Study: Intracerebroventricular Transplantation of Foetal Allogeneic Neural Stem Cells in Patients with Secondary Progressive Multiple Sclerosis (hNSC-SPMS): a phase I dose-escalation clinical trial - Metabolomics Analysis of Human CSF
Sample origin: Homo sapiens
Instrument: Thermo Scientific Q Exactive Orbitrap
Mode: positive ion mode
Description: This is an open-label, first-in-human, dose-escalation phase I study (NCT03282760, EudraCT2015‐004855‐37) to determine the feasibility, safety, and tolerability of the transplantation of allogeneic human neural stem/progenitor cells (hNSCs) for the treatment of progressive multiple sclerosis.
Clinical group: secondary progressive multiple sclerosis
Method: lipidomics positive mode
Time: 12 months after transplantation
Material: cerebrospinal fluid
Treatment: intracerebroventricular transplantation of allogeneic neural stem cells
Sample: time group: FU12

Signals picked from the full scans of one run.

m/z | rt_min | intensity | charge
419.085 | 2.34 | 1.5e5 | -
627.161 | 2.34 | 1.5e5 | -
433.047 | 2.34 | 1.4e5 | 1
491.125 | 2.34 | 1.3e5 | -
433.066 | 2.34 | 1.1e5 | -
589.098 | 2.34 | 1.0e5 | -
433.084 | 2.34 | 9.2e4 | -
361.007 | 2.34 | 8.5e4 | -
585.114 | 2.34 | 6.5e4 | -
461.133 | 2.34 | 4.0e4 | -
415.341 | 2.36 | 1.1e5 | -
627.763 | 2.36 | 9.4e4 | -
655.103 | 2.36 | 6.9e4 | -
727.112 | 2.36 | 3.9e4 | -
655.132 | 2.38 | 2.3e5 | 1
243.071 | 2.38 | 2.2e5 | -
698.272 | 2.38 | 6.7e4 | -
610.182 | 2.38 | 5.8e4 | -
449.079 | 2.38 | 5.0e4 | -
780.230 | 2.40 | 2.6e5 | -
781.188 | 2.40 | 1.9e5 | -
598.115 | 2.40 | 5.7e4 | -
204.117 | 2.44 | 3.3e4 | -
310.310 | 2.47 | 1.6e5 | -
381.297 | 2.47 | 7.8e4 | -
262.982 | 2.47 | 6.2e4 | -
596.224 | 2.49 | 1.6e5 | 1
589.122 | 2.49 | 1.1e5 | -
619.097 | 2.49 | 6.5e4 | -
412.094 | 2.49 | 4.6e4 | -
210.106 | 2.49 | 3.8e4 | -
584.206 | 2.49 | 3.3e4 | -
716.229 | 2.51 | 2.8e5 | 1
447.347 | 2.51 | 1.6e5 | 1
173.129 | 2.51 | 1.5e5 | -
579.196 | 2.51 | 7.1e4 | 1
269.247 | 2.51 | 6.0e4 | -
211.144 | 2.51 | 5.0e4 | -
563.165 | 2.51 | 4.9e4 | -
329.007 | 2.51 | 4.7e4 | -
506.106 | 2.51 | 4.6e4 | -
521.184 | 2.51 | 3.2e4 | -
579.105 | 2.53 | 2.7e5 | 1
399.347 | 2.53 | 2.2e5 | -
429.240 | 2.53 | 1.7e5 | -
651.102 | 2.53 | 1.4e5 | 1
507.067 | 2.53 | 1.3e5 | 1
491.035 | 2.53 | 1.2e5 | -
228.232 | 2.53 | 1.1e5 | -
170.117 | 2.53 | 9.8e4 | -
206.175 | 2.53 | 8.8e4 | -
261.149 | 2.53 | 8.5e4 | -
251.201 | 2.53 | 7.7e4 | -
172.133 | 2.53 | 7.5e4 | -
695.138 | 2.53 | 7.3e4 | -
171.113 | 2.53 | 6.9e4 | -
228.160 | 2.53 | 6.6e4 | -
297.243 | 2.53 | 6.0e4 | -
169.134 | 2.53 | 5.9e4 | -
187.144 | 2.53 | 5.9e4 | -
341.305 | 2.53 | 5.8e4 | -
185.129 | 2.53 | 5.3e4 | -
225.160 | 2.53 | 5.3e4 | -
154.098 | 2.53 | 5.0e4 | -
255.232 | 2.53 | 4.9e4 | -
299.258 | 2.53 | 4.9e4 | -
230.175 | 2.53 | 4.0e4 | -
495.270 | 2.53 | 3.6e4 | -
464.373 | 2.53 | 3.6e4 | -
452.322 | 2.53 | 3.6e4 | -
195.088 | 2.53 | 3.3e4 | -
197.129 | 2.53 | 3.2e4 | -
208.133 | 2.53 | 3.0e4 | -
685.186 | 2.55 | 2.7e5 | 1
730.245 | 2.55 | 2.2e5 | 1
436.342 | 2.55 | 1.1e5 | -
269.211 | 2.55 | 1.0e5 | -
651.145 | 2.55 | 8.3e4 | -
271.227 | 2.55 | 6.8e4 | -
492.405 | 2.55 | 5.1e4 | -
285.242 | 2.55 | 4.9e4 | -
336.326 | 2.55 | 4.7e4 | -
840.156 | 2.55 | 4.5e4 | -
914.195 | 2.55 | 4.4e4 | -
411.383 | 2.55 | 3.4e4 | -
286.238 | 2.55 | 3.3e4 | -
305.110 | 2.55 | 3.0e4 | -
695.095 | 2.57 | 7.9e4 | -
259.190 | 2.57 | 7.7e4 | -
283.263 | 2.57 | 6.0e4 | -
168.113 | 2.57 | 4.3e4 | -
241.216 | 2.57 | 3.6e4 | -
255.195 | 2.57 | 3.2e4 | -
183.113 | 2.57 | 2.7e4 | -
508.191 | 2.61 | 5.5e4 | -
688.161 | 2.63 | 2.3e5 | 1
312.326 | 2.63 | 4.7e4 | -
210.106 | 2.63 | 3.0e4 | -
360.324 | 2.66 | 2.2e5 | 1
669.154 | 2.66 | 1.0e5 | 1
647.166 | 2.66 | 6.0e4 | -
633.193 | 2.66 | 4.4e4 | -
671.246 | 2.66 | 2.9e4 | 1
321.315 | 2.68 | 8.6e4 | -
247.167 | 2.68 | 2.7e4 | -
419.316 | 2.70 | 1.4e5 | 1
781.189 | 2.70 | 1.2e5 | 1
780.190 | 2.70 | 7.7e4 | -
368.425 | 2.70 | 4.0e4 | -
441.297 | 2.70 | 3.5e4 | -
389.016 | 2.72 | 2.7e4 | -
406.139 | 2.72 | 1.9e4 | -
614.164 | 2.74 | 3.2e4 | -
212.128 | 2.74 | 1.6e4 | -
366.373 | 2.77 | 1.1e5 | 1
745.153 | 2.77 | 5.3e4 | 1
473.265 | 2.77 | 4.9e4 | -
433.332 | 2.77 | 4.2e4 | -
760.585 | 2.77 | 3.3e4 | -
803.207 | 2.79 | 3.7e4 | -
891.278 | 2.81 | 2.6e5 | 1
850.251 | 2.81 | 2.5e5 | 1
716.229 | 2.81 | 2.4e5 | 1
757.256 | 2.81 | 1.3e5 | 1
912.197 | 2.83 | 3.8e4 | 1
340.358 | 2.83 | 3.5e4 | -
953.224 | 2.83 | 3.2e4 | 1
392.109 | 2.83 | 1.9e4 | -
468.390 | 2.83 | 1.8e4 | -
184.133 | 2.83 | 1.7e4 | -
447.347 | 2.85 | 1.7e5 | 1
505.400 | 2.85 | 3.9e4 | -
469.329 | 2.85 | 3.2e4 | -
425.363 | 2.87 | 2.2e4 | -
242.124 | 2.90 | 2.2e4 | -
924.270 | 2.92 | 4.6e4 | 1
966.297 | 2.92 | 4.1e4 | 1
655.195 | 2.92 | 2.9e4 | -
965.297 | 2.92 | 2.9e4 | -
563.075 | 2.92 | 2.5e4 | -
579.106 | 2.92 | 2.2e4 | -
663.454 | 2.94 | 1.9e5 | -
721.507 | 2.94 | 1.7e5 | -
680.480 | 2.94 | 3.4e4 | -
227.106 | 2.94 | 2.7e4 | -
226.144 | 2.94 | 1.6e4 | -
512.504 | 2.96 | 3.2e4 | -
328.091 | 2.96 | 3.2e4 | -
300.024 | 2.96 | 2.4e4 | -
723.513 | 2.96 | 2.4e4 | -
227.056 | 2.96 | 1.9e4 | -
182.067 | 2.96 | 1.7e4 | -
284.083 | 2.96 | 1.5e4 | -
383.048 | 2.98 | 4.6e4 | -
852.230 | 2.98 | 4.2e4 | 1
551.633 | 2.98 | 2.4e4 | -
338.968 | 2.98 | 1.7e4 | -
202.056 | 2.98 | 1.7e4 | -
394.346 | 3.00 | 3.8e4 | -
166.052 | 3.00 | 2.6e4 | -
341.001 | 3.00 | 2.0e4 | -
183.048 | 3.00 | 1.7e4 | -
597.224 | 3.00 | 1.6e4 | -
246.137 | 3.03 | 1.1e5 | -
367.070 | 3.03 | 6.8e4 | -
284.047 | 3.03 | 3.2e4 | -
279.112 | 3.03 | 2.6e4 | -
199.999 | 3.05 | 1.4e5 | -
199.001 | 3.05 | 9.7e4 | -
218.107 | 3.05 | 7.5e4 | -
179.077 | 3.05 | 7.1e4 | -
342.071 | 3.05 | 7.1e4 | -
263.134 | 3.05 | 7.0e4 | -
142.035 | 3.05 | 6.8e4 | -
325.023 | 3.05 | 3.6e4 | -
167.049 | 3.05 | 3.3e4 | -
183.012 | 3.05 | 2.3e4 | -
361.102 | 3.07 | 1.5e5 | 1
326.094 | 3.07 | 9.8e4 | 1
760.585 | 3.07 | 7.6e4 | -
221.087 | 3.07 | 4.9e4 | -
261.155 | 3.07 | 4.9e4 | -
158.049 | 3.07 | 4.8e4 | -
303.114 | 3.07 | 4.5e4 | -
140.986 | 3.07 | 3.6e4 | -
198.989 | 3.07 | 3.4e4 | -
285.067 | 3.07 | 3.1e4 | -
199.076 | 3.07 | 3.1e4 | -
163.064 | 3.07 | 3.0e4 | -
202.129 | 3.07 | 2.9e4 | -
206.028 | 3.07 | 2.8e4 | -
282.014 | 3.07 | 2.5e4 | -
459.286 | 3.07 | 1.9e4 | -
303.078 | 3.09 | 1.0e5 | 1
301.045 | 3.09 | 7.0e4 | -
139.988 | 3.09 | 3.6e4 | -
222.005 | 3.09 | 3.0e4 | -
205.067 | 3.09 | 2.5e4 | -
361.042 | 3.09 | 2.3e4 | -
369.067 | 3.09 | 1.9e4 | -
224.098 | 3.09 | 1.8e4 | -
241.036 | 3.11 | 7.1e4 | -
201.097 | 3.11 | 5.3e4 | -
218.032 | 3.11 | 4.5e4 | -
322.990 | 3.11 | 4.4e4 | -
185.086 | 3.11 | 4.4e4 | -
258.998 | 3.11 | 3.1e4 | -
158.973 | 3.11 | 2.8e4 | -
240.987 | 3.11 | 2.6e4 | -
265.143 | 3.11 | 2.2e4 | -
201.109 | 3.11 | 2.1e4 | -
175.985 | 3.11 | 2.0e4 | -
266.172 | 3.11 | 1.7e4 | -
219.030 | 3.13 | 1.0e5 | -
158.013 | 3.13 | 8.7e4 | -
319.055 | 3.13 | 8.1e4 | -
176.983 | 3.13 | 3.7e4 | -
180.979 | 3.13 | 3.0e4 | -
244.115 | 3.13 | 2.8e4 | -
162.067 | 3.13 | 2.8e4 | -
222.093 | 3.13 | 2.2e4 | -
186.086 | 3.13 | 2.2e4 | -
228.083 | 3.13 | 2.1e4 | -
744.262 | 3.13 | 1.8e4 | -
363.099 | 3.13 | 1.8e4 | -
221.124 | 3.16 | 2.5e5 | -
260.154 | 3.16 | 4.7e4 | -
203.077 | 3.16 | 2.7e4 | -
614.572 | 3.16 | 2.6e4 | -
237.065 | 3.16 | 2.1e4 | -
200.023 | 3.16 | 2.0e4 | -
187.083 | 3.16 | 1.7e4 | -
721.507 | 3.18 | 2.8e5 | 1
177.044 | 3.18 | 1.9e5 | -
279.148 | 3.18 | 1.6e5 | -
750.558 | 3.18 | 1.1e5 | 1
177.080 | 3.18 | 5.3e4 | -
200.997 | 3.18 | 4.3e4 | -
216.091 | 3.18 | 4.0e4 | -
223.121 | 3.18 | 3.7e4 | -
241.123 | 3.18 | 3.3e4 | -
303.053 | 3.18 | 2.7e4 | -
368.072 | 3.18 | 2.5e4 | -
187.057 | 3.18 | 2.1e4 | -
225.009 | 3.18 | 1.5e4 | -
265.168 | 3.20 | 1.0e5 | -
680.480 | 3.20 | 6.9e4 | -
764.574 | 3.20 | 3.9e4 | 1
195.054 | 3.20 | 3.7e4 | -
203.093 | 3.20 | 3.3e4 | -
277.008 | 3.20 | 2.5e4 | -
317.022 | 3.20 | 2.4e4 | -
217.075 | 3.20 | 2.3e4 | -
179.048 | 3.20 | 2.1e4 | -
512.504 | 3.22 | 6.7e4 | -
184.057 | 3.22 | 3.9e4 | -
279.184 | 3.22 | 2.8e4 | -
277.169 | 3.22 | 2.7e4 | -
348.099 | 3.22 | 2.2e4 | -
258.138 | 3.22 | 2.1e4 | -
181.072 | 3.22 | 1.9e4 | -
379.131 | 3.22 | 1.7e4 | -
550.629 | 3.24 | 1.1e5 | 1
263.145 | 3.24 | 1.0e5 | -
460.189 | 3.24 | 3.0e4 | -
647.459 | 3.24 | 2.8e4 | -
319.092 | 3.24 | 2.8e4 | -
217.111 | 3.24 | 2.8e4 | -
222.124 | 3.24 | 2.8e4 | -
321.080 | 3.24 | 2.7e4 | -
219.127 | 3.24 | 2.5e4 | -
221.045 | 3.24 | 2.2e4 | -
377.080 | 3.24 | 2.1e4 | -
198.080 | 3.24 | 2.0e4 | -
204.052 | 3.24 | 1.6e4 | -
237.138 | 3.26 | 5.3e4 | -
247.114 | 3.26 | 4.3e4 | -
221.099 | 3.26 | 3.5e4 | -
200.096 | 3.26 | 3.1e4 | -
266.145 | 3.26 | 2.4e4 | -
203.034 | 3.26 | 2.4e4 | -
141.983 | 3.26 | 1.9e4 | -
280.151 | 3.26 | 1.8e4 | -
177.018 | 3.26 | 1.8e4 | -
161.014 | 3.26 | 1.7e4 | -
345.100 | 3.29 | 7.0e4 | 1
205.086 | 3.29 | 4.8e4 | -
551.503 | 3.29 | 3.5e4 | -
337.058 | 3.29 | 1.8e4 | -
540.536 | 3.31 | 9.1e4 | -
235.122 | 3.31 | 5.8e4 | -
199.039 | 3.31 | 3.8e4 | -
161.041 | 3.31 | 2.6e4 | -
219.144 | 3.31 | 2.6e4 | -
244.061 | 3.31 | 2.5e4 | -
266.120 | 3.31 | 2.1e4 | -
175.064 | 3.33 | 7.5e4 | -
220.095 | 3.33 | 7.2e4 | -
219.066 | 3.33 | 4.6e4 | -
361.078 | 3.33 | 1.8e4 | -
211.100 | 3.33 | 1.6e4 | -
239.126 | 3.35 | 3.3e4 | -
579.535 | 3.37 | 7.9e4 | -
614.572 | 3.37 | 5.6e4 | -
601.487 | 3.37 | 4.1e4 | -
176.023 | 3.37 | 2.4e4 | -
181.015 | 3.37 | 1.7e4 | -
237.101 | 3.40 | 5.8e4 | -
656.582 | 3.40 | 5.6e4 | -
568.567 | 3.40 | 4.6e4 | -
159.019 | 3.40 | 3.2e4 | -
351.002 | 3.40 | 1.9e4 | -
496.340 | 3.40 | 1.7e4 | -
449.115 | 3.40 | 1.6e4 | -
607.566 | 3.42 | 6.3e4 | -
642.603 | 3.42 | 5.7e4 | -
515.008 | 3.42 | 5.5e4 | -
738.591 | 3.42 | 2.5e4 | -
647.459 | 3.44 | 7.7e4 | -
433.005 | 3.44 | 6.5e4 | -
363.157 | 3.44 | 4.6e4 | -
475.164 | 3.44 | 4.0e4 | -
694.988 | 3.44 | 2.5e4 | -
279.123 | 3.44 | 2.0e4 | -
353.267 | 3.44 | 1.7e4 | -
239.076 | 3.46 | 3.7e4 | -
710.962 | 3.46 | 2.4e4 | -
530.982 | 3.48 | 8.0e4 | -
546.956 | 3.48 | 6.9e4 | -
464.953 | 3.48 | 6.0e4 | -
562.930 | 3.48 | 3.5e4 | -
366.976 | 3.48 | 3.1e4 | -
628.959 | 3.48 | 2.9e4 | -
316.920 | 3.48 | 2.7e4 | -
575.105 | 3.48 | 1.8e4 | -
279.232 | 3.48 | 1.8e4 | -
220.028 | 3.48 | 1.5e4 | -
260.928 | 3.48 | 1.4e4 | -
423.214 | 3.50 | 9.7e4 | 1
203.063 | 3.50 | 3.2e4 | -
559.494 | 3.50 | 2.3e4 | -
178.050 | 3.50 | 2.2e4 | -
665.569 | 3.50 | 2.0e4 | -
493.101 | 3.50 | 1.8e4 | -
660.614 | 3.53 | 1.2e5 | 1
263.092 | 3.53 | 3.5e4 | -
685.636 | 3.53 | 2.8e4 | 1
381.298 | 3.53 | 1.9e4 | -
727.682 | 3.55 | 7.5e4 | 1
259.097 | 3.55 | 1.8e4 | -
358.067 | 3.55 | 1.5e4 | -
381.167 | 3.57 | 1.7e5 | -
448.979 | 3.57 | 9.0e4 | -
483.272 | 3.57 | 7.6e4 | -
471.214 | 3.57 | 4.3e4 | -
699.650 | 3.57 | 2.9e4 | -
457.137 | 3.57 | 2.0e4 | -
496.421 | 3.57 | 1.7e4 | -
156.042 | 3.57 | 1.7e4 | -
441.225 | 3.59 | 2.0e5 | -
489.225 | 3.59 | 1.1e5 | -
674.630 | 3.59 | 4.4e4 | 1
657.604 | 3.59 | 2.2e4 | -
679.014 | 3.59 | 2.1e4 | -
457.154 | 3.59 | 1.9e4 | -
146.118 | 3.59 | 1.8e4 | -
804.711 | 3.61 | 5.4e4 | 1
768.708 | 3.61 | 5.3e4 | -
570.458 | 3.61 | 1.9e4 | -
782.723 | 3.63 | 5.0e4 | 1
480.927 | 3.63 | 2.6e4 | -
453.225 | 3.63 | 2.4e4 | -
171.138 | 3.63 | 1.3e4 | -
769.674 | 3.66 | 1.2e5 | 1
796.738 | 3.66 | 8.8e4 | 1
810.754 | 3.66 | 6.4e4 | 1
822.754 | 3.66 | 3.4e4 | -
848.770 | 3.66 | 3.2e4 | -
441.190 | 3.66 | 2.2e4 | -
522.137 | 3.66 | 1.6e4 | -
420.319 | 3.66 | 1.5e4 | -
416.215 | 3.68 | 2.3e4 | -
284.972 | 3.70 | 1.9e5 | -
300.946 | 3.70 | 1.0e5 | -
824.770 | 3.70 | 8.3e4 | 1
202.969 | 3.70 | 7.0e4 | -
442.228 | 3.70 | 5.6e4 | -
902.817 | 3.70 | 4.6e4 | -
382.171 | 3.70 | 4.4e4 | -
612.985 | 3.70 | 4.0e4 | -
218.943 | 3.70 | 4.0e4 | -
490.229 | 3.70 | 3.9e4 | -
876.801 | 3.70 | 3.9e4 | -
850.786 | 3.70 | 3.7e4 | -
597.011 | 3.70 | 3.6e4 | -
838.785 | 3.70 | 3.3e4 | -
382.950 | 3.70 | 2.8e4 | -
136.940 | 3.70 | 2.6e4 | -
531.272 | 3.70 | 2.6e4 | -
313.144 | 3.70 | 2.4e4 | -
